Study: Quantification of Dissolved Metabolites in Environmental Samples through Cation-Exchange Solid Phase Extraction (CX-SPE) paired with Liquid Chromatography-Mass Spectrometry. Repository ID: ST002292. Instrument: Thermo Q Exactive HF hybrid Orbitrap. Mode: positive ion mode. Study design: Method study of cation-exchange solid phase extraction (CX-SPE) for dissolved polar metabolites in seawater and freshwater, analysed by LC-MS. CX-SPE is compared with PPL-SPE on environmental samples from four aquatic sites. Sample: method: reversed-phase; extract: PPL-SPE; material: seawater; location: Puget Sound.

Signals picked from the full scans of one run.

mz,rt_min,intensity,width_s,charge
540.596,0.66,3.4e5,1,-
400.749,0.66,3.4e5,2,-
266.850,0.66,3.3e5,2,-
664.624,0.66,3.2e5,2,-
486.755,0.66,3.2e5,1,-
544.713,0.66,3.2e5,1,-
602.548,0.66,3.1e5,1,-
760.448,0.66,3.0e5,1,-
392.685,0.66,3.0e5,1,-
648.525,0.66,2.9e5,1,-
660.507,0.66,2.7e5,1,-
758.452,0.66,2.7e5,1,-
578.671,0.66,2.6e5,1,-
342.790,0.66,2.5e5,2,-
612.561,0.67,4.5e5,2,-
456.711,0.67,4.3e5,2,-
706.484,0.67,4.0e5,1,-
680.501,0.67,4.0e5,2,-
554.603,0.67,3.9e5,2,-
682.499,0.67,3.8e5,2,-
440.726,0.67,3.7e5,2,-
720.490,0.67,3.6e5,2,-
202.856,0.67,3.5e5,2,-
788.434,0.67,3.5e5,2,-
320.771,0.67,3.5e5,2,-
334.748,0.67,3.5e5,1,-
532.607,0.67,3.3e5,2,-
600.551,0.67,3.2e5,1,-
326.805,0.67,3.2e5,2,-
442.723,0.67,3.2e5,1,-
765.510,0.67,3.1e5,1,-
800.414,0.67,3.1e5,2,-
654.530,0.67,2.9e5,1,-
718.466,0.67,2.9e5,1,-
210.888,0.67,2.9e5,2,-
454.714,0.67,2.8e5,2,-
148.935,0.67,2.8e5,2,-
762.445,0.67,2.7e5,1,-
112.896,0.67,2.7e5,2,-
763.513,0.67,2.7e5,1,-
